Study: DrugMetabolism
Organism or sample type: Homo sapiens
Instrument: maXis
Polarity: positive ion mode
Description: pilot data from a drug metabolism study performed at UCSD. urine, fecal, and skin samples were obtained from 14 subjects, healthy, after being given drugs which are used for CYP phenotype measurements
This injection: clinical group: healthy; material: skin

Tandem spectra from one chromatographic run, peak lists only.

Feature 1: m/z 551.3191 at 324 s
87.0399 (3), 89.0522 (1), 135.1094 (1), 167.1465 (1), 191.1055 (1), 199.1421 (1), 252.0558 (1), 291.1982 (1), 321.2778 (2), 351.2108 (1), 449.2514 (2), 451.2799 (2), 452.2643 (2), 477.2457 (3), 478.2617 (3), 495.2565 (2), 548.3723 (2), 548.4254 (1), 549.3015 (12), 549.3770 (5), 549.4308 (2), 551.3188 (100)

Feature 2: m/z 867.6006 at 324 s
133.0890 (1), 162.1028 (1), 181.1257 (1), 227.1302 (2), 249.1523 (1), 289.2152 (1), 415.2994 (1), 444.3764 (1), 539.2974 (2), 551.3217 (21), 552.3196 (4), 553.3271 (3), 559.2931 (7), 601.9262 (1), 778.4811 (1), 849.6028 (2), 863.5181 (3), 863.5984 (6), 864.5176 (6), 864.6033 (6), 865.5845 (4), 867.6027 (100)

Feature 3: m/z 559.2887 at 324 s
108.0776 (3), 115.0727 (4), 133.0799 (3), 157.0982 (2), 177.1085 (5), 187.1489 (2), 200.1150 (4), 204.1639 (3), 232.1071 (2), 243.1311 (2), 283.1704 (3), 319.2193 (2), 320.2333 (2), 411.3134 (3), 429.2620 (2), 479.3990 (13), 480.3878 (3), 483.2759 (2), 498.2103 (2), 556.3577 (4), 557.3696 (22), 559.2886 (100)

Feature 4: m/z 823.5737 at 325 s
167.0806 (1), 184.0649 (1), 233.1703 (1), 309.1883 (1), 365.1371 (1), 426.2687 (1), 455.0558 (1), 509.3394 (1), 513.3436 (1), 559.2896 (1), 803.5792 (1), 819.5123 (3), 819.5728 (5), 819.9530 (1), 820.5087 (2), 820.5697 (5), 820.6365 (1), 821.2499 (1), 821.4532 (1), 821.5330 (3), 821.5715 (3), 823.5740 (100)

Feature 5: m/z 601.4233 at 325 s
99.0767 (23), 117.0856 (87), 157.0998 (59), 175.0937 (19), 175.1304 (52), 186.1236 (78), 215.1556 (21), 233.1755 (46), 244.1688 (48), 247.1270 (18), 273.1899 (55), 291.2172 (22), 302.2108 (26), 365.1345 (41), 389.2444 (31), 447.2915 (34), 483.3697 (19), 499.2486 (19), 499.3654 (21), 505.3379 (21), 598.4380 (20), 599.4500 (100)

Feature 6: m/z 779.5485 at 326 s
144.0739 (1), 179.1147 (1), 184.0753 (1), 233.1149 (1), 243.1699 (1), 337.1040 (3), 338.0873 (1), 366.1387 (1), 457.3152 (1), 461.3080 (1), 466.3162 (1), 488.3505 (1), 733.5043 (1), 775.4695 (3), 775.5463 (4), 776.2887 (1), 776.4788 (2), 776.5679 (2), 777.4011 (1), 777.4911 (3), 777.5428 (2), 779.5481 (100)

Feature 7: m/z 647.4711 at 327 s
337.1051 (3), 527.3889 (1), 644.4572 (1), 645.4434 (1), 647.4710 (100)

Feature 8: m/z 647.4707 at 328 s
115.0726 (1), 133.0807 (1), 137.1024 (1), 149.1313 (1), 233.1734 (1), 261.1068 (1), 337.1053 (5), 338.1122 (1), 371.2279 (1), 527.3969 (2), 528.3954 (1), 567.3801 (1), 644.4078 (1), 644.4617 (3), 644.5177 (1), 645.3295 (1), 645.4004 (1), 645.4719 (1), 645.5383 (1), 647.4722 (100)

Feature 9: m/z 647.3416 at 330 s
108.0832 (1), 117.0869 (1), 133.0813 (1), 175.1296 (1), 177.1111 (1), 337.1054 (5), 347.1855 (1), 527.3936 (1), 567.3927 (1), 567.4445 (2), 568.4570 (1), 644.4601 (1), 645.4100 (1), 645.4414 (1), 645.4727 (1), 647.3408 (100)

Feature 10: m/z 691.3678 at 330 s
133.0838 (1), 571.4137 (4), 572.4194 (2), 590.4307 (1), 611.4893 (1), 612.4786 (1), 687.4873 (1), 688.5034 (2), 689.4616 (2), 689.5187 (1), 691.3681 (100)

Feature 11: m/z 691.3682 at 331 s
89.0558 (1), 177.1133 (1), 239.0826 (1), 571.4205 (2), 572.4241 (1), 611.4813 (1), 612.4658 (1), 687.4834 (1), 688.4806 (1), 689.4316 (1), 689.4788 (2), 691.3671 (100)

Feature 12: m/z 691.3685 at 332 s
89.0531 (1), 133.0812 (1), 177.1099 (1), 217.1045 (1), 285.2802 (1), 365.1414 (1), 395.2438 (1), 571.4244 (3), 572.4215 (1), 590.4411 (1), 611.4674 (2), 687.5014 (3), 688.4210 (1), 688.5038 (3), 689.4918 (4), 691.3680 (100)

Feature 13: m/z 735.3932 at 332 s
133.0813 (1), 135.1138 (1), 197.2190 (1), 311.2947 (2), 615.4448 (4), 616.4421 (1), 634.4608 (1), 635.4653 (1), 655.4938 (1), 656.5032 (1), 731.4140 (1), 731.5227 (5), 732.4619 (1), 732.5303 (5), 733.4183 (1), 733.4585 (1), 733.5095 (2), 735.3936 (100)

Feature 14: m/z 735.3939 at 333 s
177.1128 (1), 261.1066 (1), 262.1039 (1), 311.2938 (1), 615.4449 (3), 616.4483 (2), 633.4561 (1), 634.4623 (2), 655.4955 (1), 731.3965 (1), 731.4643 (1), 731.5265 (5), 732.4515 (1), 732.5345 (2), 732.9990 (1), 733.4511 (2), 733.5413 (3), 735.3924 (100)

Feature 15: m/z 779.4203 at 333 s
101.0594 (1), 133.0944 (1), 184.0718 (1), 189.1336 (1), 206.1425 (1), 337.1001 (1), 395.3773 (1), 466.2992 (1), 525.3438 (1), 619.4258 (1), 646.4412 (1), 659.4744 (3), 660.4708 (1), 678.4840 (1), 699.5214 (1), 775.4834 (2), 775.5560 (6), 776.4901 (2), 776.5511 (6), 777.4786 (2), 777.5543 (3), 779.4189 (100)

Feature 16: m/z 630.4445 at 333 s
81.0248 (29), 87.0399 (23), 99.0757 (34), 117.0872 (100), 157.1036 (38), 175.1317 (47), 186.1220 (65), 215.1416 (54), 233.1744 (32), 244.1657 (26), 273.1856 (22), 291.2142 (18), 389.2461 (20), 390.2663 (17), 425.3734 (27), 445.2784 (14), 505.3313 (38), 563.3769 (18), 619.3987 (16), 627.4316 (46), 628.4554 (23), 630.4410 (26)

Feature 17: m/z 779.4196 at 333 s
133.0861 (1), 287.1872 (1), 351.2150 (1), 410.2711 (1), 438.2765 (1), 659.4697 (4), 660.4744 (2), 677.4752 (1), 678.4373 (1), 678.4931 (2), 679.4977 (1), 699.5341 (1), 716.5291 (1), 775.4819 (3), 775.5504 (9), 776.4332 (1), 776.4747 (2), 776.5529 (8), 776.6161 (1), 777.4573 (1), 777.5510 (5), 779.4191 (100)

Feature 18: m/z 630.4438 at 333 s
81.0253 (24), 117.0879 (100), 157.0998 (28), 157.1249 (19), 175.1340 (28), 177.1198 (23), 186.1212 (100), 206.1301 (21), 215.1446 (79), 244.1645 (40), 255.1554 (25), 273.1901 (20), 291.2210 (17), 331.2225 (20), 371.2424 (17), 389.2358 (20), 425.3781 (20), 505.3377 (34), 546.3865 (19), 621.4186 (20), 627.4382 (52), 628.4449 (45)

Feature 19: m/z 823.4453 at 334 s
108.0840 (1), 177.1123 (2), 184.0630 (1), 191.1240 (1), 319.6867 (1), 337.1067 (2), 414.9425 (1), 483.3875 (1), 508.3450 (1), 653.4153 (1), 684.5060 (1), 703.5006 (4), 704.4828 (1), 721.5030 (1), 722.5143 (3), 737.4819 (1), 819.4917 (4), 819.5708 (7), 820.4901 (1), 820.5886 (6), 821.5759 (5), 823.4454 (100)

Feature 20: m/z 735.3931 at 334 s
89.0560 (2), 133.0801 (1), 148.1207 (2), 261.1081 (1), 273.1837 (1), 311.2921 (2), 337.2510 (1), 377.1891 (1), 421.2279 (1), 615.4408 (2), 616.4572 (1), 634.4579 (3), 655.4854 (1), 656.5056 (1), 731.4647 (3), 731.5312 (15), 732.4518 (2), 732.5318 (11), 733.4582 (3), 733.5029 (4), 733.5268 (4), 735.3930 (100)

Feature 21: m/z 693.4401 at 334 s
89.0547 (5), 133.0821 (7), 185.1151 (6), 191.0733 (5), 197.2239 (5), 261.1096 (5), 311.2944 (13), 337.0968 (10), 365.1386 (5), 371.2400 (5), 611.4803 (5), 612.4737 (6), 671.6211 (6), 677.4604 (6), 683.4500 (5), 689.4709 (7), 690.4149 (6), 690.4977 (16), 690.9566 (8), 691.3641 (63), 691.4411 (20), 693.4430 (100)

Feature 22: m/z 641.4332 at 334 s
89.0542 (5), 108.0859 (5), 117.0885 (8), 157.1027 (5), 175.1309 (4), 177.1110 (5), 204.1539 (4), 215.1439 (3), 233.1758 (4), 305.1631 (3), 325.1996 (6), 337.1110 (7), 409.7686 (3), 465.3734 (3), 622.6087 (4), 638.4503 (6), 638.5182 (4), 638.9017 (3), 638.9354 (4), 639.4474 (16), 639.5136 (12), 641.4384 (100)

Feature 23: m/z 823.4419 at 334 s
117.0873 (3), 166.1186 (2), 177.1075 (2), 255.2370 (2), 337.1037 (4), 483.3683 (2), 485.3141 (2), 575.4126 (3), 585.4144 (2), 587.3931 (2), 656.5212 (2), 661.4459 (2), 703.5060 (2), 722.5116 (4), 738.4831 (2), 743.5640 (2), 819.5781 (22), 820.5220 (4), 820.5760 (12), 821.5871 (15), 821.6798 (3), 823.4468 (100)

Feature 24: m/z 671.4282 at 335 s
147.0973 (6), 191.1438 (5), 255.2294 (7), 295.2164 (5), 313.2735 (7), 343.2432 (5), 411.3636 (6), 427.3542 (6), 589.4237 (10), 667.4530 (5), 667.5068 (25), 667.7891 (21), 668.1259 (26), 668.3888 (6), 668.4219 (10), 668.5201 (47), 668.7902 (7), 669.3548 (6), 669.4042 (6), 669.4739 (29), 669.5125 (30), 671.4296 (100)

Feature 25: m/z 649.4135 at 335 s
99.0738 (7), 117.0899 (4), 137.1030 (5), 175.1291 (6), 195.7951 (4), 311.2935 (15), 337.1041 (95), 338.1069 (15), 646.3843 (4), 646.4509 (4), 646.5025 (7), 646.9269 (4), 647.4467 (9), 649.4135 (100)

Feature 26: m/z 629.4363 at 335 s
81.0275 (6), 101.0910 (5), 108.0813 (6), 115.0706 (14), 117.0864 (7), 157.1001 (8), 157.1165 (8), 175.1324 (13), 185.1134 (12), 186.1311 (5), 214.1381 (8), 215.1476 (12), 311.2966 (13), 312.3053 (5), 387.2290 (6), 389.2477 (8), 421.3485 (7), 626.4224 (8), 626.9146 (9), 627.4016 (100), 627.9012 (69), 629.4422 (23)

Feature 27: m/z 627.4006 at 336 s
89.0573 (4), 97.0612 (3), 115.0704 (13), 117.0865 (7), 152.1207 (3), 175.1299 (4), 185.1149 (6), 243.1593 (7), 289.2015 (4), 311.2994 (5), 439.3631 (3), 503.3273 (3), 542.0120 (4), 623.0329 (4), 623.4874 (3), 624.0349 (39), 624.4677 (8), 625.0323 (5), 625.4023 (5), 625.4437 (8), 625.4699 (10), 627.4016 (100)

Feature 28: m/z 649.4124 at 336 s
233.1745 (4), 311.2948 (4), 337.1036 (100), 338.1063 (19), 647.4340 (8), 649.4119 (31)

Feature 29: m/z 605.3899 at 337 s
89.0605 (5), 99.0772 (5), 117.0823 (3), 149.0973 (3), 177.1122 (4), 199.1323 (4), 206.0890 (4), 232.1270 (4), 267.2701 (4), 311.2883 (7), 311.3155 (5), 321.2404 (5), 427.3655 (3), 442.3265 (4), 449.3239 (4), 509.2645 (4), 602.4193 (9), 602.4539 (9), 603.3314 (3), 603.3870 (6), 603.4563 (4), 605.3893 (100)

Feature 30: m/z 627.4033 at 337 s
89.0570 (11), 115.0706 (9), 117.0869 (21), 147.1130 (9), 185.1164 (9), 189.1282 (9), 214.1364 (13), 215.1771 (10), 261.1075 (9), 475.3307 (10), 606.4869 (12), 623.0357 (13), 624.0315 (93), 624.3970 (10), 624.4548 (19), 624.4937 (37), 625.0402 (27), 625.3536 (14), 625.3978 (14), 625.4359 (19), 625.4910 (19), 627.4104 (100)

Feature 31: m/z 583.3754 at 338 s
108.0822 (5), 125.1300 (4), 177.1072 (4), 193.7722 (5), 198.1053 (4), 233.1184 (5), 267.1512 (7), 269.1951 (5), 285.2184 (4), 291.1627 (6), 311.2940 (6), 382.3805 (5), 443.3564 (4), 558.0199 (7), 563.3052 (6), 572.4053 (5), 580.3620 (9), 580.4451 (5), 580.4997 (4), 580.6158 (4), 581.4349 (14), 583.3759 (100)

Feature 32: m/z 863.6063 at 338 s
133.0867 (2), 199.1266 (1), 316.2921 (1), 365.1348 (1), 369.3522 (1), 413.3806 (1), 419.2438 (1), 443.3381 (1), 463.3422 (1), 541.3755 (1), 551.3131 (1), 557.3805 (1), 812.0276 (1), 842.6320 (1), 859.5463 (2), 859.5970 (3), 859.6490 (3), 860.5402 (2), 860.5969 (3), 861.5178 (1), 861.5964 (7), 863.6068 (100)

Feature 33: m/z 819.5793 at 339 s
118.0897 (1), 161.1148 (1), 167.1287 (1), 191.1281 (1), 251.1075 (1), 337.1065 (2), 365.1305 (1), 393.2236 (1), 489.3008 (1), 505.3859 (1), 506.3425 (2), 509.4189 (1), 661.4532 (1), 815.5530 (2), 815.5797 (2), 815.6311 (1), 816.6019 (2), 817.0058 (1), 817.4341 (1), 817.5624 (6), 817.6229 (2), 819.5786 (100)

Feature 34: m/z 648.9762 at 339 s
87.0395 (4), 99.0773 (6), 108.0803 (13), 115.0727 (6), 117.0891 (21), 137.1026 (9), 157.1208 (10), 166.1240 (4), 175.1302 (16), 204.1517 (11), 233.1745 (19), 278.9910 (7), 337.1056 (100), 338.1084 (18), 349.2638 (5), 645.4359 (8), 645.4819 (5), 646.4811 (4), 647.4396 (15)

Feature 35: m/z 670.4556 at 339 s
89.0551 (3), 103.0708 (3), 108.0818 (3), 157.1056 (3), 227.1277 (3), 273.1830 (5), 387.2367 (3), 425.3362 (3), 447.3147 (3), 531.3851 (3), 609.6860 (3), 666.4400 (3), 667.1211 (6), 667.3859 (6), 667.4488 (41), 667.5058 (28), 667.7897 (29), 668.1245 (25), 668.4568 (17), 668.5098 (16), 668.5881 (3), 670.4574 (100)

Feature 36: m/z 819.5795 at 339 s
125.0553 (1), 155.0993 (1), 184.0703 (1), 191.1312 (1), 223.1332 (1), 233.1746 (1), 337.1090 (1), 365.1390 (1), 475.3341 (1), 477.3351 (1), 505.3632 (1), 640.5480 (1), 797.5010 (1), 815.5621 (1), 815.6317 (2), 816.5140 (1), 816.5968 (1), 816.6432 (2), 817.4700 (1), 817.5527 (4), 818.0541 (1), 819.5794 (100)

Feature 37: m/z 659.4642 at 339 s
81.0251 (30), 117.0869 (49), 157.1004 (54), 175.1302 (36), 186.1226 (100), 213.1107 (25), 215.1424 (40), 227.1309 (42), 233.1744 (36), 244.1663 (57), 247.8254 (23), 273.1835 (31), 401.2144 (40), 438.2842 (32), 447.2851 (38), 469.3487 (28), 525.3508 (25), 563.3849 (31), 656.4334 (33), 656.4844 (30), 657.4373 (28), 657.4744 (54)

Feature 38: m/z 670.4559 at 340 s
153.1249 (2), 158.1167 (2), 175.1303 (4), 207.1302 (2), 209.1188 (2), 227.1433 (2), 386.1553 (3), 389.2541 (2), 447.3161 (2), 505.3242 (2), 594.8785 (2), 666.7682 (4), 667.3943 (3), 667.4529 (23), 667.5100 (13), 667.5675 (4), 667.7911 (15), 667.9858 (2), 668.1249 (10), 668.4597 (8), 668.5105 (6), 670.4541 (100)

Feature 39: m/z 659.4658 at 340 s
81.0263 (44), 99.0749 (33), 101.0919 (32), 117.0867 (64), 157.1030 (64), 175.1289 (62), 186.1220 (100), 206.1411 (30), 215.1444 (68), 233.1747 (74), 244.1653 (41), 273.1891 (54), 313.1993 (37), 389.2469 (34), 438.7914 (42), 447.2882 (46), 467.3123 (40), 505.3305 (61), 563.3781 (45), 621.4214 (39), 657.4888 (88), 659.4563 (29)

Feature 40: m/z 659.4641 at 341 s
81.0255 (51), 99.0765 (45), 115.0720 (35), 117.0875 (43), 157.1012 (46), 157.1200 (29), 175.1300 (50), 186.1228 (96), 206.1383 (26), 215.1432 (100), 233.1733 (44), 244.1655 (46), 247.8274 (22), 273.1869 (80), 313.2017 (41), 389.2527 (65), 447.2925 (55), 505.3400 (34), 563.3707 (34), 621.4161 (21), 657.4896 (77), 659.4684 (29)

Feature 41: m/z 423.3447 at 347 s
109.1059 (1), 121.0993 (2), 143.0082 (2), 147.1145 (1), 162.9745 (2), 180.9850 (4), 187.1194 (1), 191.1817 (1), 193.1592 (1), 257.2289 (2), 269.2255 (3), 284.1729 (1), 297.1411 (1), 313.2408 (2), 351.2710 (1), 359.1967 (1), 377.2281 (2), 379.2193 (2), 395.2242 (1), 421.2345 (3), 421.3481 (14), 423.3447 (100)

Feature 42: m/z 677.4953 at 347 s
99.0750 (34), 101.0889 (15), 108.0822 (72), 115.0721 (14), 117.0877 (87), 137.1032 (70), 166.1273 (47), 175.1312 (100), 195.1467 (14), 204.1517 (72), 233.1758 (69), 255.2335 (17), 262.1941 (31), 291.2147 (14), 309.2275 (14), 337.1084 (65), 338.1071 (19), 365.1385 (87), 366.1383 (19), 367.2661 (16), 674.4883 (26), 675.4547 (46)

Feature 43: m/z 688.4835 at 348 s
81.0257 (5), 117.0876 (15), 157.1006 (6), 175.1306 (7), 186.1212 (13), 215.1450 (17), 244.1677 (14), 273.1874 (8), 331.2064 (4), 389.2534 (5), 447.2932 (7), 505.3346 (5), 563.3726 (5), 621.4186 (4), 686.4509 (100), 686.9496 (69)

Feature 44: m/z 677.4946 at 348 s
87.0406 (11), 99.0751 (20), 101.0909 (20), 108.0819 (58), 115.0715 (38), 117.0866 (52), 137.1034 (28), 146.1073 (11), 157.1222 (17), 166.1259 (33), 175.1304 (80), 195.1470 (25), 204.1533 (43), 233.1743 (62), 262.1963 (13), 291.2153 (40), 337.1050 (56), 365.1371 (100), 366.1365 (21), 674.4875 (24), 675.4019 (11), 675.4523 (19)

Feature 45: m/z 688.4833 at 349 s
81.0261 (16), 99.0753 (9), 115.0714 (11), 117.0871 (24), 157.1001 (12), 157.1198 (10), 175.1287 (8), 185.1135 (10), 186.1218 (32), 214.1367 (9), 215.1433 (24), 233.1754 (9), 244.1635 (20), 273.1846 (14), 389.2541 (8), 447.2906 (13), 505.3351 (7), 563.3740 (9), 685.4755 (7), 686.4502 (100), 686.9523 (70), 688.4877 (10)

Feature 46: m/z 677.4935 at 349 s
87.0390 (14), 99.0775 (15), 108.0813 (48), 115.0703 (24), 117.0874 (30), 133.0827 (8), 137.1036 (37), 166.1271 (29), 175.1321 (58), 204.1520 (19), 233.1744 (31), 262.1987 (7), 291.7169 (9), 337.1046 (34), 338.1062 (9), 365.1355 (100), 366.1418 (27), 367.2694 (8), 425.3114 (12), 674.4741 (8), 675.4438 (8), 675.4790 (14)

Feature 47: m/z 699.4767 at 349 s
117.0852 (2), 133.0806 (2), 173.0987 (1), 177.1227 (2), 185.1108 (2), 186.1229 (2), 233.1809 (2), 337.1023 (1), 349.1912 (2), 371.2339 (1), 401.2393 (1), 405.2633 (1), 682.4553 (1), 696.4482 (3), 696.4794 (3), 696.5656 (2), 697.0035 (3), 697.4226 (2), 697.4736 (4), 697.5576 (17), 697.7039 (2), 699.4760 (100)

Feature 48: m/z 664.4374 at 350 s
117.0873 (5), 133.0819 (3), 137.1029 (5), 157.1011 (3), 175.1281 (3), 233.1719 (4), 244.1678 (3), 247.8283 (3), 248.1589 (3), 313.2000 (3), 323.0875 (5), 351.2282 (3), 389.2505 (3), 401.2838 (3), 438.7884 (3), 439.7912 (3), 496.3293 (3), 661.4024 (4), 661.4574 (5), 661.9675 (5), 662.4444 (10), 664.4396 (100)

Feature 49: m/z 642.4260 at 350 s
87.0398 (6), 99.0759 (5), 101.0543 (3), 101.0927 (2), 108.0831 (10), 117.0870 (20), 133.0812 (2), 134.0881 (2), 137.1015 (4), 157.1196 (2), 159.1319 (2), 166.1275 (3), 175.1310 (8), 195.1444 (2), 233.1741 (7), 325.1936 (2), 349.2536 (2), 639.4244 (2), 639.4624 (3), 639.9429 (4), 640.4540 (3), 642.4247 (100)

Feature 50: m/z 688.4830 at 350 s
115.0726 (58), 117.0877 (43), 156.0901 (27), 157.1013 (35), 175.1301 (42), 185.1151 (48), 186.1217 (57), 214.1340 (33), 215.1447 (71), 233.1735 (26), 244.1652 (33), 273.1845 (28), 329.1925 (20), 359.2451 (21), 387.2343 (27), 447.2867 (29), 679.4639 (22), 684.9598 (40), 685.4822 (36), 686.4485 (100), 686.9498 (74), 688.4932 (40)

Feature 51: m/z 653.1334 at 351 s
87.0391 (12), 101.0908 (10), 108.0815 (32), 115.0714 (9), 117.0870 (24), 137.1041 (25), 157.1165 (8), 166.1257 (21), 175.1293 (27), 186.1225 (10), 195.1482 (13), 215.1453 (14), 233.1738 (23), 244.1638 (13), 273.1877 (13), 337.1041 (100), 338.1082 (15), 389.2564 (10), 447.2920 (10), 505.3335 (16), 563.3804 (10), 621.4232 (8)

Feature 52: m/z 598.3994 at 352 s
89.0543 (1), 133.0815 (1), 134.0823 (1), 166.0872 (1), 170.1174 (1), 177.1109 (4), 221.1347 (1), 225.1645 (1), 254.1447 (1), 405.2936 (1), 423.3777 (1), 459.2839 (2), 515.3958 (2), 587.9108 (1), 594.9301 (2), 595.3834 (1), 595.4371 (1), 595.4849 (2), 595.9153 (2), 596.4370 (3), 596.4935 (1), 598.3986 (100)

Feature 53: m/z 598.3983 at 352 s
133.0773 (4), 144.0720 (4), 178.1111 (3), 188.1007 (5), 273.1889 (3), 278.2368 (3), 295.1433 (3), 433.2899 (3), 459.2684 (5), 486.2429 (3), 583.4250 (4), 587.4047 (3), 594.9176 (3), 595.3668 (3), 595.4173 (3), 595.4567 (3), 595.4938 (6), 595.9214 (4), 596.3296 (2), 596.4167 (8), 596.5004 (3), 598.3998 (100)

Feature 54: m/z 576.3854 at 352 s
89.0550 (2), 93.0650 (1), 133.0815 (3), 165.1612 (1), 166.0948 (1), 217.1043 (1), 221.1329 (1), 261.1100 (1), 299.2517 (3), 337.1067 (3), 358.2740 (1), 377.2072 (1), 395.3656 (1), 437.2328 (2), 565.3922 (2), 565.8869 (2), 573.2902 (2), 573.3523 (2), 573.4127 (4), 573.9130 (1), 574.4079 (6), 576.3862 (100)

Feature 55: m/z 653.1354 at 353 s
99.0764 (15), 108.0815 (28), 115.0709 (8), 117.0872 (26), 137.1034 (23), 166.1258 (19), 175.1313 (24), 186.1213 (11), 195.1481 (17), 195.8040 (13), 196.1358 (7), 215.1459 (8), 233.1763 (14), 244.1668 (11), 253.8472 (6), 337.1046 (100), 338.1062 (12), 389.2532 (10), 447.2948 (12), 505.3354 (13), 563.3808 (7), 621.4182 (11)

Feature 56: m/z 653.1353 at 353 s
81.0258 (12), 99.0757 (10), 101.0913 (9), 108.0814 (35), 115.0688 (10), 117.0876 (23), 137.1036 (27), 157.1168 (10), 166.1245 (26), 175.1302 (29), 186.1210 (12), 195.1460 (12), 195.8041 (9), 215.1469 (14), 224.1703 (9), 233.1744 (23), 244.1665 (9), 337.1046 (100), 338.1078 (13), 447.2937 (15), 505.3314 (9), 563.3796 (11)

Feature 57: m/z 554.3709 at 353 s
89.0553 (4), 99.0782 (2), 133.0840 (7), 135.1132 (2), 155.0953 (3), 177.1122 (2), 189.1129 (1), 199.1228 (3), 210.1136 (1), 221.1447 (1), 239.2364 (2), 277.2151 (4), 295.2261 (3), 415.2449 (3), 543.8770 (1), 550.6336 (3), 551.4626 (2), 551.6323 (22), 552.3972 (2), 552.4462 (2), 552.6436 (5), 554.3712 (100)

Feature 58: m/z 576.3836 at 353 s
123.1088 (5), 137.0908 (5), 155.1024 (7), 277.2160 (26), 279.2336 (5), 281.2455 (5), 295.2256 (20), 297.2466 (6), 337.1064 (8), 357.2620 (10), 365.1379 (5), 405.3414 (5), 437.2279 (11), 572.9104 (10), 573.3010 (5), 573.3793 (5), 573.4352 (4), 573.4689 (4), 573.9003 (8), 574.3917 (6), 574.4230 (9), 576.3868 (100)

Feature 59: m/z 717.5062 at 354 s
89.0521 (19), 99.0744 (39), 115.0720 (42), 117.0883 (81), 133.0791 (21), 175.1327 (54), 186.1209 (76), 215.1436 (100), 233.1770 (46), 244.1649 (46), 273.1850 (40), 331.7304 (21), 389.2430 (25), 447.2919 (32), 448.3000 (20), 505.3347 (23), 563.3840 (27), 621.4313 (32), 622.4294 (20), 679.4782 (23), 715.4684 (25), 715.5284 (91)

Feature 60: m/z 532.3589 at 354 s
87.0448 (1), 89.0563 (3), 97.0973 (1), 133.0823 (2), 155.0942 (2), 249.0355 (2), 265.1908 (2), 275.1503 (2), 313.2333 (3), 361.1761 (2), 393.1965 (2), 395.2195 (3), 417.2622 (3), 418.2641 (2), 473.3177 (7), 484.3145 (2), 524.2469 (2), 529.2794 (4), 529.3503 (2), 529.4078 (2), 530.3734 (2), 532.3593 (100)
